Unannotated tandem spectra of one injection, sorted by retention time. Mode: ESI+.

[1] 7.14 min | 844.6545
m/z 184.0729: 19 / 786.6000: 100 / 787.6018: 13 / 844.6528: 19.

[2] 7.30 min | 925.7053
m/z 184.0728: 11 / 774.5986: 96 / 890.6935: 3 / 925.7072: 100.

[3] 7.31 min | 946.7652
m/z 493.3871: 4 / 529.3873: 6 / 599.5022: 5 / 611.4641: 10 / 617.5054: 3 / 629.4721: 6 / 753.6003: 5 / 771.6121: 6 / 774.5982: 21 / 779.6169: 11 / 793.6324: 27 / 811.6413: 17 / 875.7086: 19 / 890.6916: 3 / 893.7201: 72 / 911.7245: 24 / 925.7061: 91 / 946.7660: 100.

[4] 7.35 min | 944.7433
m/z 184.0735: 6 / 277.2160: 5 / 529.3878: 4 / 597.4872: 2 / 599.5005: 7 / 615.4983: 24 / 627.4612: 24 / 631.4923: 10 / 785.5917: 6 / 791.6169: 5 / 809.6274: 6 / 812.6165: 30 / 827.6387: 2 / 873.6952: 3 / 875.7118: 5 / 891.7072: 32 / 909.7177: 71 / 944.7555: 100.

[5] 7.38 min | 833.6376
m/z 184.0728: 4 / 361.2743: 15 / 369.3502: 18 / 392.2924: 9 / 579.5359: 4 / 580.5358: 7 / 611.5388: 7 / 650.5784: 3 / 694.5752: 6 / 734.5533: 2 / 746.6042: 6 / 752.5626: 100 / 773.4795: 3 / 774.5758: 4 / 775.6047: 4 / 833.6496: 33.

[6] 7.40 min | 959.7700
m/z 59.0622: 2 / 361.2706: 1 / 369.3514: 1 / 579.5364: 1 / 580.5383: 2 / 632.4959: 1 / 650.5830: 1 / 694.5784: 1 / 746.6049: 2 / 752.5605: 11 / 773.4717: 1 / 774.5735: 2 / 775.6040: 1 / 833.5128: 1 / 833.5867: 5 / 833.6456: 14 / 924.7045: 2 / 959.7624: 100.

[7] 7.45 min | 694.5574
m/z 137.1308: 4 / 154.1197: 8 / 155.0101: 5 / 175.1442: 2 / 208.1366: 2 / 226.1485: 10 / 243.2055: 5 / 253.2581: 8 / 326.2302: 31 / 326.2512: 6 / 369.3504: 27 / 383.3308: 17 / 384.3296: 18 / 407.2482: 12 / 579.5259: 100 / 676.5652: 13 / 677.5274: 2 / 694.5523: 59.

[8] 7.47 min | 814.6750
m/z 184.0730: 100 / 185.0752: 14 / 186.0770: 7 / 793.6546: 4 / 811.6653: 94.

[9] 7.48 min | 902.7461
m/z 184.0722: 10 / 185.0755: 3 / 593.4538: 2 / 595.4691: 2 / 811.6620: 12 / 814.6395: 100 / 849.6930: 42 / 867.7001: 6 / 902.7375: 8.

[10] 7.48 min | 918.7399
m/z 277.2145: 6 / 573.4835: 6 / 589.4804: 14 / 595.4706: 6 / 605.4750: 6 / 627.4589: 16 / 761.5897: 7 / 801.6188: 10 / 811.6668: 9 / 814.6190: 54 / 814.6735: 26 / 849.6932: 100 / 865.6867: 22 / 867.6979: 12 / 883.6969: 27 / 901.6964: 5 / 902.7393: 16 / 918.7357: 78.

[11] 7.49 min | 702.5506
m/z 155.1419: 3 / 173.1158: 2 / 184.0734: 2 / 271.1869: 2 / 311.2215: 2 / 325.2342: 4 / 353.2708: 3 / 354.2745: 2 / 355.2471: 9 / 355.2831: 36 / 369.3511: 19 / 371.2398: 4 / 383.2765: 16 / 399.2718: 4 / 463.3091: 2 / 525.3809: 2 / 526.4036: 4 / 702.5498: 100.

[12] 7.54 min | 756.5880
m/z 161.1314: 6 / 184.0736: 13 / 227.1271: 14 / 367.3350: 6 / 368.3414: 8 / 369.3519: 100 / 370.3525: 36 / 371.3604: 18 / 383.3311: 20 / 384.3334: 25 / 483.3666: 46 / 551.5037: 18 / 576.5726: 6 / 596.4985: 20 / 609.4978: 32 / 679.5635: 5 / 697.5818: 12 / 721.5962: 29.

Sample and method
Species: Homo sapiens
Material: plasma
Data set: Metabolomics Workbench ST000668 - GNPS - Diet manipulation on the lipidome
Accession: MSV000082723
